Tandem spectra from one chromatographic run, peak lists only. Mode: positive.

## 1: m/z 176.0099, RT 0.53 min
MZ | 95.0102 | 104.0149 | 116.0056 | 86.0048 | 96.0013 | 86.9908 | 125.0098 | 109.9902 | 99.9906 | 107.0004 | 78.0087 | 95.0388 | 108.9923 | 88.0003 | 76.9995 | 118.9483 | 146.0034 | 107.9802 | 86.0438
Relative | 999 | 936 | 577 | 570 | 176 | 125 | 118 | 97 | 92 | 88 | 87 | 71 | 70 | 69 | 69 | 62 | 58 | 53 | 40

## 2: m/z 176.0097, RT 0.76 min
MZ | 95.0100 | 86.0045 | 104.0150 | 116.0063 | 86.9960 | 125.0101 | 77.0008 | 79.0219 | 117.0030 | 86.0432 | 120.9698 | 107.0012 | 95.9991 | 134.9422 | 97.9971 | 118.9911 | 107.9890 | 146.0093
Relative | 999 | 656 | 649 | 425 | 138 | 132 | 116 | 98 | 59 | 55 | 53 | 53 | 51 | 46 | 43 | 42 | 35 | 22

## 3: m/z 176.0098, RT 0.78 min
MZ | 95.0100 | 86.0059 | 104.0144 | 116.0068 | 77.9884 | 106.9995 | 77.0008 | 137.0065 | 125.0125 | 86.0946 | 96.0002 | 117.0051 | 120.0710 | 72.9936 | 97.0022 | 95.1001 | 107.9889
Relative | 999 | 316 | 245 | 241 | 182 | 127 | 111 | 102 | 101 | 59 | 43 | 41 | 36 | 33 | 32 | 31 | 26

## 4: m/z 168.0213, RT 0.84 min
MZ | 108.0169 | 109.0083 | 100.0025 | 111.0046 | 102.0003 | 110.0099 | 79.0068 | 100.9885 | 102.9659 | 99.9730 | 92.9921 | 155.0215 | 101.0066 | 118.0163 | 91.9845 | 157.9634 | 100.0894 | 103.0076
Relative | 999 | 998 | 953 | 535 | 527 | 494 | 426 | 362 | 267 | 253 | 241 | 227 | 223 | 214 | 196 | 166 | 160 | 126

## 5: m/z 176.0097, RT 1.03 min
MZ | 95.0084 | 104.0136 | 116.0026 | 86.0023 | 96.0045 | 76.9986 | 77.9873 | 116.9948 | 118.0037 | 86.9957 | 107.0010 | 95.0300 | 137.0040 | 69.9830 | 85.9644 | 105.0127 | 125.0074 | 146.0074 | 79.0193 | 96.9774 | 96.0942
Relative | 999 | 841 | 620 | 599 | 416 | 369 | 179 | 170 | 151 | 138 | 132 | 121 | 121 | 103 | 101 | 94 | 91 | 84 | 74 | 74 | 66

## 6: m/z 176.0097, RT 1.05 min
MZ | 95.0097 | 86.0033 | 104.0149 | 116.0052 | 76.9972 | 125.0099 | 86.9928 | 77.9897 | 96.0071 | 88.0030 | 103.9883 | 118.9488 | 146.0063 | 74.9772 | 127.0058 | 136.9600 | 110.9835 | 90.1158 | 107.0002 | 151.0922
Relative | 999 | 801 | 676 | 334 | 287 | 204 | 188 | 146 | 120 | 102 | 87 | 87 | 86 | 77 | 72 | 72 | 70 | 62 | 52 | 32

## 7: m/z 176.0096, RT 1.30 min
MZ | 95.0095 | 104.0164 | 86.0050 | 76.9987 | 116.0082 | 86.9939 | 100.9801 | 146.0089 | 77.9883 | 85.9825 | 137.0035 | 97.0025 | 107.9882 | 96.0072 | 90.0004 | 103.9895 | 125.0089 | 106.0159 | 107.0026 | 102.9511
Relative | 999 | 333 | 297 | 140 | 95 | 82 | 77 | 74 | 63 | 48 | 46 | 44 | 40 | 37 | 33 | 31 | 31 | 30 | 29 | 24

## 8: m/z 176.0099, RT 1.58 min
MZ | 95.0090 | 104.0160 | 116.0013 | 86.9936 | 86.0046 | 76.9991 | 116.9932 | 77.9897 | 81.9932 | 95.9987 | 146.0099 | 94.9812 | 85.8995
Relative | 999 | 497 | 331 | 323 | 269 | 153 | 152 | 135 | 81 | 75 | 67 | 62 | 27

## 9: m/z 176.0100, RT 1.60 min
MZ | 95.0095 | 86.0039 | 104.0135 | 116.0063 | 146.0083 | 76.9926 | 87.0041 | 77.9883 | 117.0054 | 136.9588
Relative | 999 | 640 | 300 | 258 | 188 | 150 | 135 | 114 | 97 | 59

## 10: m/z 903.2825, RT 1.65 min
MZ | 287.0546 | 449.1101 | 288.0582 | 450.1119 | 611.1613 | 85.0277 | 129.0550 | 595.1704
Relative | 999 | 604 | 157 | 133 | 83 | 64 | 35 | 33

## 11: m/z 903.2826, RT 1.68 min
MZ | 287.0550 | 449.1094 | 288.0595 | 450.1144 | 611.1631 | 85.0294 | 129.0540 | 595.1691 | 289.0614
Relative | 999 | 528 | 120 | 85 | 69 | 50 | 31 | 30 | 27

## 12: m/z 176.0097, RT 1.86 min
MZ | 95.0083 | 104.0146 | 86.0036 | 116.0072 | 86.9928 | 125.0122 | 106.9997 | 100.9814 | 95.9967 | 154.9689 | 108.9851 | 147.0015 | 87.0206 | 146.0070
Relative | 999 | 535 | 381 | 199 | 196 | 111 | 98 | 78 | 73 | 54 | 45 | 39 | 37 | 27

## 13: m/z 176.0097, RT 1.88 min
MZ | 95.0081 | 86.0033 | 104.0123 | 116.0028 | 146.0073 | 115.9870 | 76.9975 | 107.0010 | 107.9875 | 77.9893 | 86.9952 | 76.9774 | 116.9953 | 110.9442 | 108.8791 | 97.0005 | 95.0975 | 125.0080 | 95.9985 | 89.9865 | 139.0211 | 137.0006 | 118.0002 | 74.9924
Relative | 999 | 334 | 274 | 155 | 115 | 84 | 80 | 55 | 49 | 43 | 40 | 40 | 37 | 35 | 33 | 33 | 31 | 31 | 29 | 28 | 28 | 27 | 26 | 25

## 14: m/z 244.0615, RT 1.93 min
MZ | 188.0702 | 143.0757 | 154.0509 | 142.0679 | 136.0387 | 187.0050 | 226.0533 | 215.0531 | 170.0561 | 229.1115 | 146.0599 | 138.0755 | 198.1252 | 116.0560 | 182.1002 | 217.0475 | 172.0449
Relative | 999 | 911 | 795 | 761 | 734 | 621 | 587 | 568 | 505 | 410 | 406 | 343 | 309 | 284 | 259 | 204 | 189

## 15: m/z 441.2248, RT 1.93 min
MZ | 230.1380 | 357.1790 | 405.2004 | 358.1828 | 387.1926 | 212.1247 | 120.0793 | 423.2101 | 86.0972 | 424.2121 | 274.1007 | 96.0448 | 156.1091 | 293.6960 | 164.1091 | 231.1393 | 264.1301 | 441.2188 | 196.1183 | 194.1114 | 338.1634 | 140.0655 | 183.0656 | 156.0684 | 345.1890 | 154.0504 | 283.0326 | 91.0529
Relative | 999 | 731 | 542 | 418 | 311 | 307 | 254 | 188 | 172 | 170 | 128 | 124 | 124 | 124 | 116 | 107 | 104 | 98 | 95 | 94 | 92 | 88 | 84 | 84 | 82 | 80 | 80 | 79

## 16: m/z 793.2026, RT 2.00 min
MZ | 265.0696 | 205.0480 | 247.0579 | 266.0722 | 177.0540 | 206.0524
Relative | 999 | 773 | 134 | 122 | 109 | 106

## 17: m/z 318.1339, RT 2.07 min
MZ | 162.9738 | 84.9607 | 318.1308 | 229.0802 | 203.0668 | 274.1455 | 180.9838 | 204.0820 | 273.1086 | 163.0398 | 189.0526 | 145.0631 | 133.0704 | 215.0761 | 275.1452 | 272.1195 | 217.0846 | 93.0643 | 214.0607 | 240.0992 | 175.0762 | 191.1302 | 148.1103 | 183.9712 | 198.9922 | 205.0845 | 183.0762 | 228.1129
Relative | 999 | 759 | 631 | 500 | 479 | 471 | 469 | 272 | 257 | 253 | 252 | 204 | 191 | 184 | 165 | 161 | 157 | 156 | 124 | 123 | 110 | 105 | 93 | 90 | 90 | 86 | 85 | 83

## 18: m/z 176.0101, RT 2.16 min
MZ | 95.0100 | 86.0043 | 116.0058 | 104.0149 | 146.0079 | 76.9990 | 77.9886 | 116.9949 | 95.9986 | 137.0004 | 79.0211 | 99.0047 | 125.0092 | 105.0153 | 95.0606 | 171.0008 | 97.9961 | 86.8682 | 148.1487 | 134.9781
Relative | 999 | 547 | 229 | 208 | 147 | 133 | 78 | 57 | 46 | 44 | 43 | 39 | 39 | 36 | 35 | 32 | 30 | 25 | 24 | 24

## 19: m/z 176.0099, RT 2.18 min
MZ | 95.0094 | 104.0138 | 86.0043 | 116.0046 | 107.0056 | 96.0022 | 87.0012 | 125.0108 | 84.9263 | 107.1327 | 116.9959 | 72.9930 | 76.9966 | 97.9956 | 146.0077 | 74.9751 | 87.9997 | 138.0011
Relative | 999 | 339 | 261 | 207 | 168 | 162 | 72 | 58 | 50 | 36 | 34 | 29 | 28 | 25 | 24 | 22 | 21 | 21

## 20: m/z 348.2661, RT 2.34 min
MZ | 145.1325 | 348.2619 | 106.0638 | 86.0969 | 128.1064 | 144.0795 | 186.1273 | 306.2505 | 204.1355 | 330.2470 | 289.2216 | 107.0674 | 158.0969 | 72.0449 | 120.0816 | 117.0717 | 131.0708 | 187.1248 | 129.1093 | 118.0657 | 211.0585 | 289.0547 | 94.0658 | 271.0814 | 203.1579 | 70.0747 | 151.0185 | 86.9280
Relative | 999 | 916 | 892 | 834 | 674 | 181 | 176 | 148 | 146 | 133 | 107 | 81 | 65 | 60 | 58 | 51 | 50 | 50 | 49 | 46 | 46 | 42 | 42 | 39 | 38 | 37 | 36 | 35

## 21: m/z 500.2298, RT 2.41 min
MZ | 205.0481 | 177.0532 | 279.0835 | 206.0526 | 178.0558 | 280.0872 | 186.1276 | 106.0682 | 280.0597 | 204.9821 | 205.1403 | 226.1620 | 204.1377 | 496.0946 | 103.0546 | 163.1231
Relative | 999 | 483 | 216 | 122 | 81 | 72 | 68 | 57 | 51 | 40 | 33 | 29 | 27 | 25 | 23 | 20

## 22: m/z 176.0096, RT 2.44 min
MZ | 95.0086 | 116.0048 | 86.0029 | 104.0150 | 125.0084 | 146.0036 | 107.0686 | 126.0097 | 105.0161 | 117.9995 | 87.9318 | 116.9871 | 102.9520 | 108.0070 | 136.9977 | 147.0102 | 97.9959 | 86.9991 | 107.9884 | 77.9900 | 156.9860 | 76.9965 | 109.9866 | 138.9960 | 86.9551
Relative | 999 | 468 | 394 | 369 | 185 | 162 | 49 | 48 | 48 | 47 | 45 | 45 | 44 | 42 | 40 | 39 | 38 | 37 | 37 | 37 | 37 | 35 | 34 | 30 | 20

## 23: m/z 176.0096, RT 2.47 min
MZ | 95.0094 | 86.0036 | 104.0137 | 116.0054 | 146.0063 | 95.9994 | 77.9894 | 109.9878 | 86.9934 | 106.9983 | 125.0105 | 115.9771 | 99.0070 | 108.9899 | 97.9925 | 78.9839 | 105.0143 | 103.1040 | 138.9887 | 76.9983 | 100.0415
Relative | 999 | 422 | 368 | 153 | 129 | 118 | 81 | 68 | 67 | 53 | 53 | 47 | 39 | 36 | 35 | 33 | 31 | 29 | 28 | 25 | 25

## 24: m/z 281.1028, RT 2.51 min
MZ | 151.0455 | 108.0200 | 121.0378 | 95.0500 | 161.0644 | 105.0444 | 98.0402 | 84.9593 | 106.0679 | 123.0696 | 178.0586 | 124.0466 | 143.0698 | 221.1818 | 187.1092 | 197.0640 | 136.0156 | 175.0759 | 121.0747
Relative | 999 | 195 | 177 | 150 | 142 | 127 | 126 | 124 | 117 | 115 | 103 | 99 | 97 | 89 | 82 | 80 | 72 | 71 | 50

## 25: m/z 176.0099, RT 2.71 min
MZ | 95.0094 | 116.0061 | 104.0148 | 86.0047 | 77.0001 | 125.0123 | 86.9939 | 96.0109 | 79.0237 | 106.9973 | 146.0093 | 94.9827 | 139.0004 | 129.0080 | 117.9966 | 87.0816 | 87.9843 | 94.0034 | 88.0018 | 77.9856 | 117.0017 | 118.9940 | 86.1125 | 137.9303
Relative | 999 | 367 | 361 | 255 | 194 | 190 | 145 | 91 | 89 | 68 | 66 | 50 | 41 | 41 | 40 | 39 | 36 | 33 | 32 | 30 | 30 | 29 | 28 | 22

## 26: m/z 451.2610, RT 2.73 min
MZ | 451.2614 | 106.0662 | 184.1129 | 151.0424 | 156.0800 | 186.1303 | 158.1038 | 130.0671 | 221.1135 | 433.2440 | 214.1183 | 230.1230 | 143.0739 | 118.0610 | 107.0651 | 235.1143 | 313.1271 | 146.0977 | 168.0848 | 202.1210 | 252.1401 | 187.1345 | 424.2223 | 130.0455 | 172.1092 | 94.0436 | 94.0632 | 247.1192
Relative | 999 | 215 | 124 | 89 | 56 | 49 | 46 | 41 | 34 | 32 | 32 | 31 | 29 | 29 | 28 | 28 | 28 | 25 | 24 | 23 | 22 | 22 | 21 | 21 | 20 | 20 | 20 | 19

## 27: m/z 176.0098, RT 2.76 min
MZ | 95.0089 | 86.0054 | 104.0140 | 116.0075 | 107.0022 | 146.0094 | 118.9937 | 86.9890 | 76.9989 | 96.0105 | 103.9855 | 102.9532 | 154.9684 | 77.9090 | 117.0067 | 100.9828 | 105.0189 | 125.0098 | 109.9812 | 79.0158 | 134.9795
Relative | 999 | 731 | 347 | 212 | 210 | 188 | 177 | 90 | 82 | 80 | 72 | 58 | 52 | 51 | 47 | 45 | 43 | 41 | 41 | 39 | 38

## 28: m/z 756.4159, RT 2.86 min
MZ | 517.2577 | 314.1263 | 518.2607 | 296.1165 | 535.2684 | 116.0015 | 97.9911 | 278.1047 | 254.1045 | 315.1294 | 134.0119 | 236.0949 | 536.2704 | 332.1371 | 152.0218 | 499.2454 | 297.1204 | 519.2656
Relative | 999 | 637 | 210 | 207 | 173 | 113 | 103 | 83 | 78 | 77 | 71 | 53 | 37 | 34 | 28 | 27 | 24 | 20

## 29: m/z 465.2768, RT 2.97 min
MZ | 465.2736 | 184.1110 | 106.0641 | 186.1246 | 118.0612 | 130.0638 | 202.1199 | 230.1194 | 185.0989 | 287.1698 | 245.1219 | 431.1504 | 131.0632 | 244.1316 | 383.2073 | 109.0850 | 321.1599 | 448.2420 | 415.2443 | 158.1011 | 132.0806 | 363.2081 | 449.1765 | 305.1611 | 138.0648 | 196.1678 | 212.1086 | 224.1602
Relative | 999 | 191 | 128 | 64 | 57 | 52 | 46 | 32 | 30 | 29 | 27 | 27 | 27 | 24 | 24 | 22 | 21 | 20 | 20 | 19 | 19 | 19 | 19 | 18 | 18 | 17 | 17 | 17

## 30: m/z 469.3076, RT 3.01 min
MZ | 106.0648 | 204.1374 | 469.3009 | 433.2905 | 186.1278 | 266.1741 | 415.2690 | 248.1607 | 132.0762 | 130.0636 | 146.0944 | 205.1475 | 158.0915 | 230.1514 | 202.1335 | 407.3034 | 144.0818 | 118.0644 | 371.3151 | 267.1365 | 94.0526 | 184.1136 | 136.0782 | 93.0724 | 107.0669 | 205.1955 | 357.1304 | 330.2129
Relative | 999 | 483 | 380 | 200 | 155 | 147 | 127 | 116 | 114 | 106 | 99 | 96 | 95 | 91 | 91 | 90 | 84 | 79 | 77 | 77 | 75 | 75 | 73 | 67 | 64 | 57 | 57 | 57

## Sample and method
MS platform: Maxis II HD Bruker q-TOF
Preparation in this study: Pooled pure compounds per plate column, analysed by LC-ESI-MS/MS on a Maxis II HD Bruker q-TOF in positive mode with one LC method.
Material: 7-(2-aminophenyl)heptanoic acid
Run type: standard
Study: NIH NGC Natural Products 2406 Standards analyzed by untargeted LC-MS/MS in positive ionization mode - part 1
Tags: Natural Products, NIH, Standards, Spectral libraries, Pure compounds
Repository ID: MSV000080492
